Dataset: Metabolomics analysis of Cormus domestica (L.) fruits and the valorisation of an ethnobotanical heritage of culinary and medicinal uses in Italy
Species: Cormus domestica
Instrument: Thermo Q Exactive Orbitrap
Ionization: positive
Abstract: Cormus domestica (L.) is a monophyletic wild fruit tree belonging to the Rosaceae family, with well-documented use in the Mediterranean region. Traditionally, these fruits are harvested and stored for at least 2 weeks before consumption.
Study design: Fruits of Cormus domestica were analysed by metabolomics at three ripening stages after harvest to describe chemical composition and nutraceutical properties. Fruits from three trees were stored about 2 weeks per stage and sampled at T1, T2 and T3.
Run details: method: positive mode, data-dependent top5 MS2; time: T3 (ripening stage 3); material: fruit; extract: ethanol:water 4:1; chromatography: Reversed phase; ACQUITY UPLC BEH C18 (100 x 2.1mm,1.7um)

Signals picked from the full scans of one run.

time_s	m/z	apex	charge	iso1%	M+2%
411	483.7993	1.2e6	-	-	-
411	74.0599	1.0e6	-	-	-
411	241.1422	9.8e5	-	-	-
411	103.1819	7.1e5	-	-	-
411	103.1841	6.7e5	-	-	-
411	518.2932	5.7e5	-	-	-
411	360.2891	5.6e5	-	-	-
412	315.1778	1.1e6	-	-	-
412	301.1644	7.2e5	-	-	-
412	246.2426	5.7e5	-	-	-
412	241.0291	5.4e5	-	-	-
412	219.0472	4.9e5	-	-	-
413	327.1412	1.7e6	-	-	-
414	193.1197	3.8e6	-	-	-
414	153.1272	3.0e6	-	-	-
414	221.1145	1.1e6	-	-	-
414	331.2169	8.2e5	-	-	-
415	263.1616	1.5e6	-	-	-
415	223.1690	1.2e6	-	-	-
415	341.1569	7.3e5	-	-	-
415	415.6485	1.2e6	3	82	-
415	143.0336	1.1e6	-	-	-
415	622.9695	1.0e6	2	73	-
415	430.3033	1.0e6	3	86	-
415	422.9758	9.7e5	3	74	-
415	633.9605	8.5e5	-	-	-
415	305.1358	7.3e5	-	-	-
415	171.1018	6.6e5	-	-	-
415	604.4044	5.1e5	-	-	-
416	171.1377	1.3e6	-	-	-
416	157.1222	1.2e6	-	-	-
416	334.2221	1.0e6	-	-	-
416	231.1589	6.5e5	-	-	-
417	225.1094	4.8e6	-	-	-
417	277.1409	2.8e6	1	15	-
417	181.1222	2.5e6	-	-	-
417	239.1616	1.5e6	-	-	-
417	313.1619	1.5e6	-	-	-
417	203.1039	1.5e6	-	-	-
417	140.0680	1.1e6	-	-	-
417	199.1329	6.2e5	-	-	-
417	379.1725	5.2e5	-	-	-
418	385.1830	1.9e6	1	17	-
418	241.1771	1.7e6	-	-	-
418	237.1483	1.5e6	-	-	-
418	263.1252	9.0e5	-	-	-
419	311.1463	5.9e6	1	16	-
419	309.1671	1.8e6	1	17	-
419	325.1620	1.3e6	-	-	-
419	169.1223	1.1e6	-	-	-
419	216.1592	5.0e5	-	-	-
419	327.1204	4.9e5	-	-	-
419	179.1068	4.8e5	-	-	-
420	173.9847	3.8e6	-	-	-
420	297.1672	1.4e6	-	-	-
420	135.9817	1.2e6	-	-	-
420	274.2011	7.5e5	-	-	-
420	455.2249	6.8e5	-	-	-
420	279.1565	2.4e6	1	19	-
420	265.1772	1.5e6	-	-	-
420	453.2092	1.3e6	-	-	-
420	162.9915	1.3e6	-	-	-
420	355.1725	1.0e6	-	-	-
420	302.2324	5.9e5	-	-	-
421	191.1038	5.3e5	-	-	-
422	390.8013	9.5e5	-	-	-
422	543.4054	7.2e5	2	62	-
422	599.8549	6.0e5	2	62	-
422	257.1746	5.5e5	-	-	-
422	275.1251	4.8e5	-	-	-
423	1040.7453	4.8e6	1	68	-
423	528.8590	3.2e6	2	49	-
423	243.0991	3.2e6	-	-	-
423	289.0957	3.1e6	-	-	-
423	233.0911	1.7e6	-	-	-
423	98.9841	1.4e6	-	-	-
423	145.1222	1.2e6	-	-	-
423	540.8412	1.1e6	-	-	-
423	536.8450	9.4e5	-	-	-
423	244.2270	8.1e5	-	-	-
423	305.0680	7.9e5	-	-	-
423	565.8611	7.8e5	2	81	-
423	539.8543	7.5e5	2	65	-
423	280.2117	6.2e5	-	-	-
423	163.1327	5.9e5	-	-	-
423	89.0596	5.8e5	-	-	-
423	248.1853	5.4e5	-	-	-
423	155.0467	4.8e5	-	-	-
423	690.5027	4.7e5	-	-	-
424	211.1091	1.0e6	-	-	-
424	234.1697	1.0e6	-	-	-
424	143.0336	1.0e6	-	-	-
424	236.1854	9.2e5	-	-	-
424	266.1962	6.6e5	-	-	-
424	241.1771	2.4e6	-	-	-
425	261.2058	1.3e6	-	-	-
425	409.1466	6.0e5	-	-	-
426	125.9861	3.4e6	-	-	-
426	311.1463	2.6e6	-	-	-
426	177.0882	1.4e6	-	-	-
426	425.2143	1.0e6	-	-	-
426	321.1671	9.4e5	-	-	-
427	233.1146	5.5e5	-	-	-
428	369.1881	1.9e6	1	18	-
428	313.1619	1.7e6	-	-	-
428	305.1358	6.1e5	-	-	-
428	195.1353	5.4e5	-	-	-
428	427.2301	1.2e6	1	24	-
428	127.0752	5.5e5	-	-	-
429	214.0893	2.8e6	1	10	-
429	236.0713	2.2e6	-	-	-
429	265.1408	1.9e6	-	-	-
429	243.1589	6.4e5	-	-	-
430	244.2057	4.5e6	1	18	-
430	265.1772	3.7e6	1	15	-
430	271.1302	1.1e6	-	-	-
430	249.1480	9.8e5	-	-	-
430	225.1846	7.6e5	-	-	-
430	149.1323	6.6e5	-	-	-
431	207.1741	6.4e5	-	-	-
431	217.1195	5.5e5	-	-	-
432	283.1881	1.7e6	-	-	-
432	469.3252	8.5e5	-	-	-
432	211.1310	8.0e5	-	-	-
432	305.1721	6.7e5	-	-	-
433	279.1566	5.6e6	1	16	-
433	239.1640	2.8e6	1	18	-
433	383.2037	1.6e6	1	21	-
433	439.2299	1.3e6	1	25	-
433	588.4092	1.2e6	2	65	-
433	221.1534	9.6e5	-	-	-
433	566.4273	7.2e5	-	-	-
433	302.2325	6.8e5	-	-	-
433	336.2894	5.5e5	-	-	-
433	577.4183	5.4e5	-	-	-
433	228.2320	5.0e5	-	-	-
433	357.1884	4.9e5	-	-	-
433	277.1409	3.4e6	1	15	-
433	162.9915	1.3e6	-	-	-
433	469.2406	7.1e5	-	-	-
433	300.2168	5.7e5	-	-	-
434	217.1432	5.6e6	1	11	-
434	203.1275	3.1e6	-	-	-
434	353.1932	1.5e6	-	-	-
434	311.1829	1.2e6	-	-	-
434	185.1173	8.7e5	-	-	-
436	235.1690	8.1e5	-	-	-
437	265.1044	5.3e6	1	14	-
437	293.1721	4.3e6	-	-	-
437	334.2738	3.4e6	1	23	-
437	401.2143	2.8e6	-	-	-
437	113.0595	2.3e6	-	-	-
437	271.1902	1.3e6	-	-	-
437	143.0335	9.5e5	-	-	-
437	169.1585	6.0e5	-	-	-
437	469.2042	5.5e5	-	-	-
437	379.2088	4.7e5	-	-	-
437	125.9861	3.8e6	-	-	-
437	307.1514	2.2e6	1	14	-
437	209.1507	2.0e6	-	-	-
437	151.1479	1.0e6	-	-	-
437	285.1693	9.1e5	-	-	-
437	327.1778	8.2e5	-	-	-
437	263.1252	8.1e5	-	-	-
438	261.1459	2.7e6	-	-	-
438	135.0802	9.3e5	-	-	-
439	241.1406	3.5e6	1	10	-
439	144.1381	2.9e6	-	-	-
439	209.1144	2.4e6	1	13	-
439	187.1327	1.8e6	-	-	-
440	239.1624	3.3e6	-	-	-
440	162.9915	1.3e6	-	-	-
440	199.1691	9.8e5	-	-	-
440	513.2667	6.2e5	-	-	-
440	214.2163	5.9e5	-	-	-
440	201.1483	5.7e5	-	-	-
441	223.1300	1.8e6	-	-	-
441	139.0544	1.4e6	-	-	-
441	294.1755	7.1e5	-	-	-
441	215.1640	6.3e5	-	-	-
441	299.1830	5.7e5	-	-	-
441	288.2167	5.0e5	-	-	-
442	244.2269	9.6e5	-	-	-
442	443.2249	9.1e5	-	-	-
442	622.9695	8.1e5	-	-	-
442	633.9602	6.8e5	-	-	-
442	207.1352	6.0e5	-	-	-
443	195.0779	2.1e6	-	-	-
443	644.9512	1.5e6	2	71	-
443	239.1250	1.5e6	-	-	-
443	319.1877	9.0e5	-	-	-
443	143.0335	9.0e5	-	-	-
443	173.0960	7.7e5	-	-	-
443	297.2058	5.7e5	-	-	-
444	381.1881	1.5e6	-	-	-
444	178.1225	6.0e5	-	-	-
445	265.1772	3.8e6	-	-	-
446	125.9861	3.9e6	-	-	-
446	235.1301	7.7e5	-	-	-
446	389.2506	1.5e6	1	20	-
